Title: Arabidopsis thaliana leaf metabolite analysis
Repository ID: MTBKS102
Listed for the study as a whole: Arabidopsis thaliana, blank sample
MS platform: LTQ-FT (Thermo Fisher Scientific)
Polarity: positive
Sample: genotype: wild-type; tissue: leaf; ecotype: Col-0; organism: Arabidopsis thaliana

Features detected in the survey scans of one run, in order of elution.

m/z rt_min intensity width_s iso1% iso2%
308.001 0.18 8.7e4 8 - -
309.998 0.34 9.3e4 10 - -
308.001 0.35 8.9e4 9 - -
308.001 0.71 7.5e4 5 - -
309.998 0.82 9.1e4 5 - -
308.002 0.82 9.0e4 4 - -
308.001 0.98 8.3e4 14 - -
309.999 0.98 8.2e4 7 14 32
308.002 1.31 9.0e4 7 - -
309.998 1.31 8.9e4 14 10 34
308.002 1.49 4.8e4 4 - -
309.999 1.51 4.9e4 6 - -
309.998 1.79 9.8e4 17 - -
309.998 2.10 8.4e4 15 - -
308.001 2.15 7.4e4 5 - -
309.998 2.19 8.4e4 9 - -
308.001 2.28 8.8e4 4 17 105
1104.705 2.35 5.2e4 4 - -
1101.646 2.35 3.9e4 8 75 34
309.998 2.39 9.2e4 4 - -
309.998 2.49 8.6e4 7 - -
308.001 2.62 7.3e4 5 - -
609.265 2.81 4.2e4 5 42 -
553.596 2.81 3.9e4 20 - -
309.998 2.90 9.7e4 23 13 31
308.001 2.92 9.7e4 9 - -
308.001 3.23 9.9e4 10 - -
308.001 3.48 8.5e4 12 - -
309.999 3.61 8.7e4 11 - -
308.001 3.64 9.9e4 10 - -
309.998 3.64 9.1e4 7 - -
609.265 3.64 4.1e4 14 - -
308.001 3.84 7.9e4 6 20 -
308.001 4.05 8.8e4 6 - -
309.998 4.11 9.3e4 10 - -
308.001 4.26 8.0e4 6 - -
309.998 4.31 8.4e4 8 - -
309.999 4.39 4.3e4 6 - -
309.998 4.42 8.6e4 8 - -
308.001 4.42 8.4e4 12 - -
309.998 4.56 7.8e4 5 - -
309.999 4.61 9.3e4 4 - -
308.001 4.61 8.8e4 6 - -
309.998 4.67 7.9e4 5 - -
609.281 5.01 2.5e6 3 34 -
1101.696 5.01 2.0e6 3 59 24
810.414 5.01 1.2e6 3 91 -
267.951 5.01 1.5e5 3 - -
818.913 5.01 7.2e4 3 - -
1139.652 5.03 5.3e6 3 64 25
308.001 5.03 1.0e6 4 12 100
311.995 5.03 2.9e5 3 - -
1140.598 5.03 2.3e5 4 - -
265.954 5.03 1.6e5 3 - -
380.775 5.12 6.7e4 8 - -
464.736 5.12 4.6e4 9 - -
1139.654 5.18 9.7e4 5 70 -
206.886 5.18 4.0e4 6 - -
290.847 5.19 1.3e5 6 - -
458.770 5.19 6.6e4 7 - -
542.732 5.19 6.0e4 5 - -
292.846 5.19 4.3e4 6 - -
374.809 5.21 6.5e4 7 - -
287.162 5.21 5.9e4 12 - -
448.742 5.21 5.4e4 4 - -
532.703 5.21 4.5e4 5 - -
450.739 5.21 4.3e4 3 - -
280.819 5.21 4.2e4 4 - -
381.079 5.36 5.6e4 8 - -
296.067 5.36 4.9e4 6 - -
235.180 5.39 4.9e4 14 - -
296.066 5.39 4.8e4 7 - -
258.110 5.44 5.5e4 6 - -
258.110 5.48 4.1e4 4 - -
235.181 5.53 8.6e4 21 18 -
609.280 5.53 8.4e4 12 41 -
376.038 5.53 5.1e4 16 17 -
308.001 5.53 4.7e4 15 - -
309.998 5.54 4.9e4 15 - -
235.181 5.79 7.6e4 12 - -
1139.651 5.81 6.6e4 27 63 22
1123.677 5.83 8.7e4 15 63 24
235.181 5.83 7.0e4 3 - -
522.203 6.00 7.4e4 6 22 -
543.132 6.00 4.1e4 7 - -
360.150 6.01 3.1e5 6 14 -
381.079 6.01 1.7e5 11 14 7
325.113 6.03 4.4e4 6 - -
365.105 6.04 7.4e4 10 - -
235.181 6.04 6.6e4 6 - -
490.176 6.06 9.0e4 6 - -
235.180 6.09 7.7e4 14 - -
1123.678 6.20 8.1e4 19 - -
309.998 6.20 4.7e4 8 - -
235.181 6.21 9.2e4 7 19 -
810.916 6.24 4.7e4 18 51 -
428.037 6.26 4.8e4 9 - -
810.414 6.31 6.4e4 19 - -
308.001 6.31 4.5e4 6 - -
609.280 6.34 9.3e4 20 - -
1102.699 6.38 8.2e4 26 - -
344.083 6.38 7.0e4 5 - -
438.056 6.40 5.6e5 5 15 13
875.104 6.40 1.9e5 5 26 21
781.132 6.40 9.6e4 5 - -
785.119 6.40 6.5e4 5 - -
1101.167 6.40 6.4e4 5 - -
348.070 6.40 4.3e4 5 - -
358.099 6.41 6.6e5 5 12 9
795.148 6.41 2.8e5 5 27 18
358.102 6.41 9.2e4 5 - -
599.125 6.43 4.6e5 5 16 -
892.131 6.43 5.2e4 6 - -
555.135 6.44 3.3e5 5 18 12
455.082 6.44 1.2e5 9 - -
1046.330 6.44 5.3e4 8 52 -
1050.208 6.46 1.6e5 6 44 17
476.012 6.46 6.4e4 8 - -
460.037 6.47 4.2e4 11 - -
235.181 6.52 1.0e5 4 - -
308.001 6.61 6.9e4 16 - -
235.180 6.62 1.3e5 8 - -
376.038 6.65 9.1e4 19 17 85
235.181 6.67 1.5e5 10 18 -
309.998 6.67 7.2e4 24 - -
308.001 6.69 6.2e4 62 - -
308.002 6.73 5.5e4 6 - -
309.998 6.82 5.7e4 7 - -
308.002 6.85 4.5e4 4 - -
235.180 6.92 1.2e5 12 - -
309.998 7.02 5.9e4 16 - -
309.998 7.13 6.6e4 16 - -
235.181 7.22 1.3e5 15 - -
235.181 7.39 1.2e5 11 - -
235.180 7.52 1.1e5 11 - -
309.998 7.59 5.2e4 18 - -
235.180 7.67 1.1e5 13 18 -
235.181 7.78 1.0e5 5 - -
376.040 7.85 4.2e4 5 - -
235.181 7.95 1.0e5 11 13 -
235.181 8.01 9.1e4 3 - -
235.180 8.05 1.0e5 11 - -
235.181 8.09 7.4e4 4 - -
235.181 8.15 9.6e4 4 7 -
309.999 8.15 4.0e4 8 - -
235.181 8.43 1.1e5 22 - -
1139.651 8.43 3.9e4 118 - -
235.181 8.57 8.2e4 6 - -
235.181 8.75 9.8e4 12 19 -
235.181 9.03 8.7e4 5 21 -
235.181 9.06 1.0e5 19 18 -
348.070 9.06 9.3e4 3 - -
664.116 9.09 4.6e4 4 - -
1124.681 9.26 7.9e4 198 - -
309.999 9.26 4.6e4 4 - -
378.035 9.28 5.8e4 32 - -
1123.677 9.32 1.2e5 200 - -
235.181 9.35 1.1e5 19 - -
308.001 9.37 4.4e4 5 - -
309.998 9.43 5.4e4 19 - -
438.056 9.52 2.1e5 10 13 14
455.082 9.52 1.6e5 11 13 14
460.038 9.52 5.6e4 13 - -
1046.329 9.52 5.5e4 11 - -
358.099 9.54 1.5e5 9 11 -
795.147 9.54 4.5e4 8 38 34
913.049 9.54 3.9e4 9 - -
892.130 9.56 4.4e4 7 26 -
476.011 9.59 4.3e4 12 - -
235.181 9.78 1.1e5 23 15 -
309.999 9.80 4.6e4 6 - -
309.998 9.88 5.8e4 14 - -
235.180 9.91 1.1e5 16 19 -
615.035 9.91 8.0e4 20 22 -
376.038 9.91 7.6e4 173 - -
378.035 9.91 6.9e4 36 - -
438.980 9.95 4.8e4 19 - -
437.973 9.97 4.9e4 17 - -
308.021 9.97 4.4e4 14 - -
308.001 9.98 5.5e4 17 - -
409.019 9.98 4.2e4 21 - -
308.022 10.00 4.6e4 5 - -
309.998 10.03 4.5e4 6 21 -
424.102 10.04 1.1e5 73 16 -
235.181 10.04 1.0e5 10 20 -
308.001 10.14 4.1e4 4 - -
235.181 10.24 8.9e4 12 - -
235.181 10.35 8.6e4 5 20 -
308.001 10.63 5.6e4 6 - -
235.180 10.64 1.1e5 38 - -
438.980 10.69 4.1e4 17 - -
615.035 10.74 6.7e4 20 - -
309.998 10.74 5.1e4 7 - -
309.998 10.90 5.6e4 4 14 -
235.180 11.12 1.0e5 11 - -
235.181 11.24 1.1e5 8 - -
307.083 11.27 6.2e4 6 20 -
613.159 11.29 5.5e4 7 23 -
424.106 11.29 4.5e4 6 - -
424.102 11.30 3.1e5 8 16 6
